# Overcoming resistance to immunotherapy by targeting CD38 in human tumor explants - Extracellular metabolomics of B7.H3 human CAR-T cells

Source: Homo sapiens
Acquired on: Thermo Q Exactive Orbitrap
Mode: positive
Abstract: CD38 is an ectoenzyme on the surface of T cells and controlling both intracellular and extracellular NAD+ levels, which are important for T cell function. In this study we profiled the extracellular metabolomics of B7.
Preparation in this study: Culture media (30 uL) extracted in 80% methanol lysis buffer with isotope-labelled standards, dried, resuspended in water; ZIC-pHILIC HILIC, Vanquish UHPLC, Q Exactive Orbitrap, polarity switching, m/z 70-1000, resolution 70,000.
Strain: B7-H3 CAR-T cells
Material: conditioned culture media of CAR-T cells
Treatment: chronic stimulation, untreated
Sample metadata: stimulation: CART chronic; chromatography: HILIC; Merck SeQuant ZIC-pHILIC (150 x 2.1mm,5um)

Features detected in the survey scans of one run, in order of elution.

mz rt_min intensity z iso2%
466.316 2.20 1.3e6 1 -
475.219 2.20 1.3e6 1 -
566.136 2.20 1.3e6 - -
116.071 2.20 1.1e6 - -
162.092 2.20 9.9e5 - -
299.149 2.20 9.9e5 - -
187.144 2.20 9.8e5 - -
198.149 2.20 9.8e5 - -
229.155 2.20 8.7e5 - -
163.075 2.20 8.4e5 - -
291.134 2.20 8.0e5 - -
302.233 2.20 7.9e5 - -
305.157 2.20 7.6e5 - -
135.081 2.20 6.9e5 - -
200.145 2.20 6.6e5 - -
197.129 2.20 6.2e5 - -
154.123 2.20 5.8e5 - -
321.131 2.20 5.6e5 - -
168.138 2.20 5.4e5 - -
383.170 2.20 5.1e5 - -
161.092 2.20 4.6e5 - -
255.159 2.20 4.4e5 - -
193.134 2.20 4.1e5 - -
209.139 2.20 4.0e5 - -
235.133 2.20 3.9e5 - -
315.134 2.20 3.8e5 - -
183.102 2.20 3.7e5 - -
163.123 2.20 3.5e5 - -
456.181 2.20 3.2e5 - -
230.139 2.20 3.2e5 - -
165.102 2.20 3.1e5 - -
210.087 2.20 3.1e5 - -
430.317 2.20 3.0e5 - -
137.096 2.20 2.9e5 - -
265.129 2.20 2.9e5 - -
386.239 2.20 2.8e5 - -
448.306 2.20 2.7e5 - -
496.304 2.20 2.7e5 - -
237.148 2.20 2.7e5 - -
483.344 2.20 2.6e5 - -
244.154 2.20 2.5e5 - -
107.086 2.20 2.4e5 - -
287.233 2.21 2.8e6 1 -
402.234 2.21 2.5e6 - -
325.122 2.21 2.2e6 1 -
301.122 2.21 1.6e6 - -
288.217 2.21 1.1e6 - -
262.151 2.21 1.0e6 - -
184.170 2.21 8.8e5 - -
222.113 2.21 8.3e5 - -
198.113 2.21 7.9e5 - -
284.133 2.21 7.9e5 - -
347.104 2.21 5.7e5 - -
631.243 2.21 5.5e5 - -
183.077 2.21 5.0e5 - -
167.107 2.21 5.0e5 - -
156.102 2.21 3.7e5 - -
212.128 2.21 3.5e5 - -
200.128 2.21 3.1e5 - -
145.072 2.21 3.0e5 - -
355.131 2.21 2.4e5 - -
151.087 2.21 2.4e5 - -
257.150 2.21 2.3e5 - -
358.207 2.23 1.1e6 1 -
274.201 2.23 7.0e5 - -
476.093 2.23 5.9e5 - -
194.085 2.23 5.5e5 - -
191.092 2.23 3.5e5 - -
215.139 2.23 3.2e5 - -
244.082 2.23 2.9e5 - -
238.107 2.23 2.9e5 - -
220.097 2.23 2.3e5 - -
128.107 2.25 6.4e5 - -
261.121 2.25 6.0e5 - -
239.066 2.27 2.7e6 - -
214.091 2.27 7.8e5 - -
162.076 2.27 7.3e5 - -
194.118 2.27 6.4e5 - -
537.152 2.27 5.8e5 - -
204.123 2.27 5.5e5 - -
158.081 2.27 5.5e5 - -
383.226 2.27 2.9e5 - -
195.077 2.27 2.6e5 - -
274.092 2.29 7.9e5 - -
133.086 2.29 5.9e5 - -
86.096 2.29 4.9e5 - -
125.107 2.29 3.2e5 - -
296.135 2.29 2.6e5 - -
217.105 2.31 1.1e6 - -
166.050 2.31 9.2e5 - -
145.076 2.31 9.0e5 - -
159.092 2.31 7.6e5 - -
158.154 2.31 7.5e5 - -
177.112 2.31 6.8e5 - -
175.119 2.31 6.3e5 - -
174.113 2.31 5.2e5 - -
200.055 2.31 4.2e5 - -
142.086 2.31 3.0e5 - -
148.039 2.31 2.5e5 - -
132.102 2.33 1.7e6 - -
139.123 2.33 7.0e5 - -
159.113 2.33 2.7e5 - -
212.149 2.35 1.2e6 1 -
88.076 2.35 9.6e5 - -
186.113 2.37 5.4e5 - -
117.102 2.37 2.9e5 - -
144.048 2.39 1.0e6 - -
146.060 2.39 5.4e5 - -
193.098 2.39 5.2e5 - -
184.097 2.39 4.1e5 - -
274.128 2.39 3.2e5 - -
213.087 2.41 8.7e5 - -
179.090 2.41 7.1e5 - -
142.061 2.41 5.9e5 - -
267.145 2.43 1.9e6 1 -
154.050 2.43 3.7e5 - -
160.068 2.43 2.9e5 - -
196.097 2.43 2.7e5 - -
169.134 2.45 1.8e6 - -
173.129 2.45 3.7e5 - -
124.076 2.45 3.3e5 - -
384.129 2.45 3.1e5 - -
124.043 2.45 3.0e5 - -
142.050 2.47 6.2e5 - -
227.176 2.47 2.3e5 - -
214.107 2.49 1.8e6 1 -
85.040 2.49 5.6e5 - -
130.065 2.49 2.9e5 - -
168.066 2.51 9.8e5 - -
149.071 2.51 6.6e5 - -
153.035 2.51 3.2e5 - -
222.053 2.52 2.1e6 1 -
198.053 2.52 1.9e6 - -
144.066 2.52 5.5e5 - -
220.082 2.52 4.4e5 - -
257.063 2.52 3.4e5 - -
160.069 2.52 3.3e5 - -
145.050 2.52 2.4e5 - -
138.066 2.58 1.1e6 - -
173.137 2.58 4.2e5 - -
186.076 2.60 9.1e5 - -
138.091 2.60 7.3e5 - -
174.055 2.60 5.2e5 - -
110.060 2.60 4.1e5 - -
243.088 2.60 3.9e5 - -
271.043 2.60 3.4e5 - -
125.071 2.62 1.9e6 1 -
243.106 2.62 5.0e5 - -
157.072 2.62 3.3e5 - -
169.076 2.62 3.1e5 - -
112.076 2.62 2.5e5 - -
98.071 2.64 1.3e6 - -
137.082 2.64 1.2e6 - -
125.082 2.64 1.2e6 - -
122.071 2.64 8.6e5 - -
114.066 2.64 5.2e5 - -
136.087 2.64 5.1e5 - -
149.082 2.64 5.1e5 - -
154.098 2.64 5.0e5 - -
101.071 2.64 4.9e5 - -
179.093 2.64 4.9e5 - -
193.109 2.64 4.7e5 - -
152.082 2.64 4.4e5 - -
123.067 2.64 4.3e5 - -
163.098 2.64 4.1e5 - -
175.098 2.64 3.7e5 - -
164.093 2.64 3.4e5 - -
127.050 2.64 3.3e5 - -
117.066 2.64 3.0e5 - -
165.077 2.64 3.0e5 - -
148.087 2.64 2.9e5 - -
194.104 2.64 2.9e5 - -
168.113 2.64 2.7e5 - -
150.103 2.64 2.6e5 - -
176.093 2.64 2.6e5 - -
145.097 2.64 2.5e5 - -
169.109 2.64 2.3e5 - -
116.017 2.66 9.2e5 - -
208.097 2.66 6.1e5 - -
230.066 2.66 4.1e5 - -
168.123 2.68 2.1e6 1 -
130.086 2.68 9.5e5 - -
147.055 2.68 6.4e5 - -
242.284 2.68 2.6e5 - -
150.055 2.68 2.4e5 - -
238.045 2.68 2.3e5 - -
76.039 2.70 1.6e6 - -
260.186 2.70 8.9e5 - -
89.060 2.70 7.3e5 - -
323.106 2.70 6.8e5 1 -
258.080 2.70 3.6e5 - -
345.088 2.70 2.9e5 - -
147.077 2.70 2.7e5 - -
182.081 2.70 2.3e5 - -
173.079 2.72 7.4e5 - -
157.170 2.72 6.9e5 - -
182.045 2.72 5.7e5 - -
188.128 2.72 4.6e5 - -
198.076 2.72 4.3e5 - -
171.077 2.72 4.1e5 - -
202.108 2.72 3.2e5 - -
269.138 2.74 4.2e5 - -
146.045 2.76 3.9e5 - -
153.066 2.76 2.9e5 - -
194.091 2.76 2.4e5 - -
298.097 2.78 1.2e6 1 -
228.087 2.78 4.7e5 - -
250.092 2.78 3.4e5 - -
210.076 2.78 2.8e5 - -
216.063 2.80 4.0e5 - -
187.060 2.82 1.2e6 1 -
157.050 2.82 1.1e6 - -
181.109 2.82 9.4e5 - -
73.076 2.82 9.2e5 - -
161.071 2.82 9.1e5 - -
98.071 2.82 9.0e5 - -
86.060 2.82 8.7e5 - -
137.082 2.82 7.5e5 - -
206.103 2.82 3.9e5 - -
131.082 2.82 3.5e5 - -
170.045 2.82 2.9e5 - -
111.055 2.84 8.0e5 - -
180.066 2.88 2.7e6 1 -
202.180 2.88 2.6e6 1 -
166.098 2.88 2.6e6 - -
118.065 2.88 1.4e6 1 63
174.022 2.88 1.1e6 - -
232.082 2.88 8.4e5 - -
137.071 2.88 5.3e5 - -
476.093 2.88 3.3e5 - -
169.097 2.88 3.2e5 - -
211.119 2.88 2.6e5 - -
172.006 2.90 5.0e5 - -
252.108 2.90 4.0e5 - -
217.071 2.90 2.8e5 - -
273.108 2.90 2.6e5 - -
277.064 2.91 3.7e5 - -
279.091 2.93 5.0e5 - -
126.103 2.93 2.6e5 - -
289.118 2.93 2.4e5 - -
123.050 2.95 1.7e6 - -
123.093 2.95 8.0e5 - -
244.082 2.95 3.2e5 - -
80.049 2.95 2.8e5 - -
146.060 2.97 2.1e6 1 -
90.055 2.97 2.0e6 - -
314.181 2.97 1.0e6 1 -
226.108 2.97 1.0e6 1 -
242.223 2.97 7.2e5 - -
227.055 2.97 3.9e5 - -
135.085 2.97 3.8e5 - -
187.054 2.97 3.6e5 - -
224.030 2.97 2.9e5 - -
89.071 2.97 2.8e5 - -
79.019 2.97 2.3e5 - -
123.069 2.99 6.8e5 - -
438.206 2.99 3.0e5 - -
123.049 3.01 2.0e6 - -
123.020 3.01 1.1e6 - -
123.045 3.01 1.1e6 - -
123.065 3.01 8.6e5 - -
123.041 3.01 7.4e5 - -
123.066 3.01 6.9e5 - -
157.035 3.01 5.1e5 - -
235.119 3.01 5.1e5 - -
84.044 3.01 3.8e5 - -
119.061 3.03 2.2e6 - -
105.034 3.03 2.0e6 - -
164.082 3.03 1.2e6 - -
152.047 3.03 5.9e5 - -
201.087 3.03 5.2e5 - -
237.135 3.03 5.2e5 - -
251.103 3.03 4.2e5 - -
80.021 3.03 3.8e5 - -
200.201 3.03 3.7e5 - -
228.269 3.05 1.5e6 - -
174.055 3.05 9.9e5 - -
138.055 3.05 7.9e5 - -
246.134 3.05 7.4e5 - -
270.155 3.05 7.1e5 - -
120.048 3.05 5.8e5 - -
74.097 3.05 4.4e5 - -
297.154 3.05 4.1e5 - -
203.082 3.05 4.1e5 - -
74.060 3.05 4.0e5 - -
181.061 3.05 2.6e5 - -
316.096 3.05 2.5e5 - -
80.049 3.07 6.2e5 - -
264.100 3.07 5.7e5 - -
79.023 3.07 4.3e5 - -
447.120 3.07 4.1e5 - -
78.034 3.07 2.8e5 - -
169.061 3.07 2.5e5 - -
272.186 3.09 3.3e5 - -
253.128 3.11 9.3e5 - -
123.093 3.11 8.9e5 - -
150.058 3.11 6.4e5 - -
166.086 3.11 5.1e5 - -
168.090 3.11 4.6e5 - -
288.108 3.11 3.5e5 - -
115.050 3.11 3.4e5 - -
185.071 3.11 3.2e5 - -
162.058 3.11 3.0e5 - -
245.100 3.11 2.6e5 - -
282.120 3.11 2.5e5 - -
162.055 3.11 2.4e5 - -
229.272 3.11 2.4e5 - -
139.098 3.13 4.7e5 - -
179.074 3.13 3.6e5 - -
213.087 3.13 2.7e5 - -
344.122 3.13 2.3e5 - -
97.076 3.15 2.4e6 1 -
355.045 3.15 6.3e5 - -
136.087 3.15 5.3e5 - -
141.066 3.15 5.2e5 - -
184.108 3.15 4.1e5 - -
245.113 3.15 3.2e5 - -
753.083 3.15 2.8e5 - -
235.081 3.15 2.6e5 - -
102.055 3.17 2.7e6 - -
234.097 3.17 1.2e6 - -
399.027 3.17 1.0e6 - -
358.063 3.17 1.0e6 - -
247.108 3.17 8.5e5 - -
161.064 3.17 8.0e5 - -
355.041 3.17 7.3e5 - -
528.202 3.17 6.5e5 - -
176.118 3.17 6.3e5 - -
322.140 3.17 5.1e5 - -
276.144 3.17 4.1e5 - -
427.145 3.17 2.9e5 - -
100.039 3.17 2.8e5 - -
203.139 3.17 2.7e5 - -
206.085 3.17 2.6e5 - -
229.199 3.17 2.5e5 - -
315.112 3.17 2.5e5 - -
140.082 3.18 2.0e6 1 -
144.982 3.18 1.9e6 - -
220.108 3.18 1.4e6 - -
265.092 3.18 2.4e5 - -
146.980 3.20 8.8e5 - -
248.113 3.20 6.1e5 - -
174.076 3.20 4.8e5 - -
377.045 3.20 4.0e5 - -
330.166 3.22 8.1e5 - -
132.066 3.22 4.8e5 - -
319.129 3.22 4.1e5 - -
200.056 3.22 3.8e5 - -
296.060 3.22 2.8e5 - -
96.044 3.22 2.7e5 - -
178.071 3.24 1.0e6 - -
266.139 3.24 8.7e5 - -
264.108 3.24 7.1e5 - -
250.093 3.24 6.7e5 - -
171.149 3.24 6.4e5 - -
246.097 3.24 5.2e5 - -
238.107 3.24 3.6e5 - -
261.022 3.24 3.4e5 - -
154.086 3.24 3.1e5 - -
393.019 3.24 3.0e5 - -
218.083 3.24 2.9e5 - -
313.103 3.24 2.5e5 - -
126.066 3.26 1.9e6 - -
290.102 3.26 7.8e5 1 -
230.102 3.26 5.0e5 - -
216.087 3.26 4.9e5 - -
269.100 3.26 3.6e5 - -
283.122 3.26 2.9e5 - -
284.113 3.26 2.8e5 - -
261.061 3.26 2.7e5 - -
216.050 3.26 2.5e5 - -
400.031 3.26 2.3e5 - -
302.123 3.28 6.1e5 - -
198.076 3.28 5.8e5 - -
244.154 3.28 4.9e5 - -
172.097 3.28 4.8e5 - -
450.170 3.28 3.7e5 - -
110.024 3.28 2.7e5 - -
137.082 3.34 5.7e5 - -
197.104 3.36 1.1e6 1 -
189.066 3.36 6.9e5 - -
164.067 3.36 2.3e5 - -
325.103 3.38 3.6e5 - -
212.056 3.38 2.8e5 - -
206.048 3.38 2.3e5 - -
142.050 3.40 1.6e6 1 -
240.087 3.40 4.6e5 - -
187.071 3.40 2.9e5 - -
228.123 3.40 2.4e5 - -
204.123 3.42 1.7e6 - -
277.016 3.42 5.7e5 - -
217.071 3.42 4.7e5 - -
158.093 3.42 4.5e5 - -
176.038 3.42 4.3e5 - -
152.093 3.42 3.6e5 - -
183.077 3.42 3.4e5 - -
144.928 3.42 2.3e5 - -
147.077 3.42 2.3e5 - -
104.071 3.44 2.4e6 - -
120.056 3.44 4.3e5 - -
